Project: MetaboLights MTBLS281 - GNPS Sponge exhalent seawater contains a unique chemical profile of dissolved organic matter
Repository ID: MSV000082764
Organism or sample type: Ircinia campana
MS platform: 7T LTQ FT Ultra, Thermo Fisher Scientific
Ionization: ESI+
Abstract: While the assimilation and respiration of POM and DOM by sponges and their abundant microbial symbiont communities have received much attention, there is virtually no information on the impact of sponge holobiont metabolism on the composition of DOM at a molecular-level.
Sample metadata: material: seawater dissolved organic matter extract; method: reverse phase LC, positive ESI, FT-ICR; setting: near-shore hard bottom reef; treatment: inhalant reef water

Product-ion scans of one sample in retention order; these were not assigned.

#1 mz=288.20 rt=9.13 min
136.181 (3.6),
150.001 (37.3),
162.029 (3.6),
173.903 (4.8),
176.074 (4.4),
188.099 (9.6),
190.165 (6.1),
200.147 (3.6),
201.214 (4.2),
202.056 (9.2),
214.158 (10.7),
216.130 (11.8),
218.047 (6.3),
228.126 (27.0),
229.164 (4.6),
232.058 (5.2),
242.134 (28.1),
243.134 (9.4),
244.118 (32.1),
245.205 (3.8),
252.191 (8.5),
256.038 (4.0),
257.973 (10.9),
260.049 (18.0),
270.114 (100.0),
271.043 (19.7),
273.211 (5.7),
278.993 (6.1)

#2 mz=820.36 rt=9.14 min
396.351 (6.1),
432.286 (10.3),
520.082 (5.4),
526.008 (6.1),
551.382 (6.2),
625.824 (6.1),
643.048 (5.9),
651.632 (5.5),
704.326 (5.7),
723.009 (5.1),
740.288 (11.3),
742.191 (20.4),
746.607 (5.7),
748.295 (7.3),
757.945 (5.5),
767.326 (5.6),
774.290 (9.0),
776.280 (29.0),
780.909 (8.4),
784.053 (27.3),
784.896 (20.4),
790.152 (10.3),
801.646 (37.3),
802.202 (100.0),
803.261 (8.7),
804.979 (8.6),
810.986 (6.5),
811.819 (6.5)

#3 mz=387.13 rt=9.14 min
172.125 (3.9),
215.249 (3.3),
246.109 (4.9),
247.125 (3.4),
285.286 (3.4),
298.213 (3.4),
300.199 (3.1),
307.069 (4.3),
313.108 (4.5),
325.095 (6.0),
326.099 (3.8),
327.085 (3.2),
341.268 (14.6),
342.155 (8.7),
343.166 (17.1),
344.248 (3.5),
351.244 (13.6),
355.119 (4.2),
356.312 (3.6),
357.198 (5.9),
359.129 (8.1),
368.210 (20.8),
369.179 (100.0),
370.032 (10.6),
378.020 (4.6)

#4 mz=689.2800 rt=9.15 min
336.395 (4.5),
475.990 (5.3),
510.352 (3.6),
513.952 (3.8),
544.697 (5.7),
573.380 (3.5),
583.195 (6.4),
609.143 (9.2),
625.857 (4.6),
626.424 (3.9),
627.206 (10.6),
627.851 (4.8),
641.323 (3.7),
643.240 (5.1),
644.297 (12.7),
645.218 (17.9),
646.029 (5.0),
653.280 (10.0),
654.100 (5.9),
657.327 (4.2),
659.280 (17.3),
670.335 (33.6),
671.238 (100.0),
672.217 (17.1),
674.030 (9.3),
679.194 (10.6),
679.782 (4.6),
680.324 (3.8)

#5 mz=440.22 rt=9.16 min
220.179 (22.0),
244.170 (5.0),
248.153 (4.4),
262.115 (10.1),
263.087 (10.4),
276.161 (19.5),
277.230 (3.0),
334.182 (35.4),
335.253 (9.9),
360.238 (3.2),
376.320 (3.2),
378.287 (6.9),
380.175 (7.8),
394.226 (8.3),
395.242 (4.0),
396.239 (13.0),
397.190 (4.9),
404.153 (16.6),
405.127 (6.7),
408.234 (5.4),
410.170 (43.1),
411.258 (11.6),
421.205 (15.4),
422.140 (100.0),
423.145 (28.0),
431.661 (4.6)

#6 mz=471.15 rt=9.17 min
390.136 (3.5),
398.221 (3.7),
407.124 (3.6),
408.173 (7.7),
409.244 (4.0),
410.328 (5.8),
421.154 (3.3),
423.202 (3.9),
424.234 (9.4),
425.111 (10.9),
426.154 (12.6),
427.200 (16.1),
428.276 (6.2),
434.158 (9.8),
435.210 (18.8),
439.121 (4.9),
440.254 (6.8),
441.292 (6.1),
443.232 (4.3),
452.244 (63.8),
453.126 (100.0),
454.144 (18.3),
461.364 (4.4)

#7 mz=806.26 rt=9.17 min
340.135 (5.8),
351.217 (5.6),
439.265 (6.2),
457.354 (5.0),
535.160 (5.7),
576.762 (5.8),
674.151 (5.3),
678.288 (5.3),
712.473 (9.5),
716.484 (5.3),
726.354 (5.3),
744.383 (5.6),
751.928 (13.5),
752.947 (6.2),
757.016 (11.4),
757.818 (5.2),
758.373 (8.8),
761.059 (5.3),
762.232 (27.5),
770.047 (12.5),
773.739 (5.8),
775.173 (10.5),
776.239 (9.4),
787.267 (21.6),
788.151 (100.0),
789.721 (8.9),
791.211 (8.1),
796.385 (5.8)

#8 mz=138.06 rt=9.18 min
68.905 (10.9),
81.991 (7.7),
91.030 (5.8),
93.927 (3.7),
95.984 (100.0),
110.052 (38.0),
119.982 (51.2)

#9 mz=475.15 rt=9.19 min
343.092 (5.3),
369.253 (4.3),
373.153 (3.8),
377.207 (3.8),
387.048 (4.9),
395.255 (5.1),
400.272 (3.4),
400.961 (3.5),
402.252 (3.8),
411.092 (4.0),
412.143 (7.9),
413.126 (17.7),
414.214 (5.7),
415.123 (5.5),
428.246 (6.6),
429.090 (13.6),
430.206 (13.3),
431.242 (12.3),
438.175 (13.5),
439.153 (20.8),
440.090 (7.3),
442.239 (4.0),
443.246 (3.8),
444.246 (8.2),
445.245 (8.4),
456.245 (57.0),
457.145 (100.0),
458.228 (17.7)

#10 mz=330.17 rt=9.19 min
270.127 (17.7),
284.145 (6.0),
294.120 (6.6),
312.081 (100.0),
313.038 (5.7)

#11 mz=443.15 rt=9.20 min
220.046 (4.2),
276.179 (5.3),
334.247 (8.3),
344.080 (5.1),
354.241 (4.7),
363.255 (5.2),
370.263 (5.3),
379.094 (7.3),
380.258 (6.7),
381.199 (5.6),
382.194 (6.0),
384.185 (4.4),
389.090 (7.3),
396.107 (4.5),
397.103 (13.7),
398.189 (13.5),
399.128 (13.7),
400.311 (5.4),
406.146 (6.4),
407.085 (21.0),
408.206 (4.5),
411.085 (6.4),
412.250 (13.5),
413.198 (13.6),
414.064 (5.1),
424.172 (57.5),
425.117 (100.0),
426.172 (22.3)

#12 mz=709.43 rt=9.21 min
432.124 (4.1),
443.115 (3.2),
492.098 (3.9),
503.109 (3.7),
550.419 (3.6),
575.236 (3.2),
609.279 (3.4),
628.968 (3.7),
633.536 (3.2),
647.421 (13.9),
655.351 (7.1),
661.244 (3.5),
663.169 (7.8),
665.300 (11.4),
673.191 (19.8),
673.997 (5.6),
677.132 (5.4),
679.245 (11.2),
691.149 (100.0),
692.060 (14.2),
700.221 (4.6)
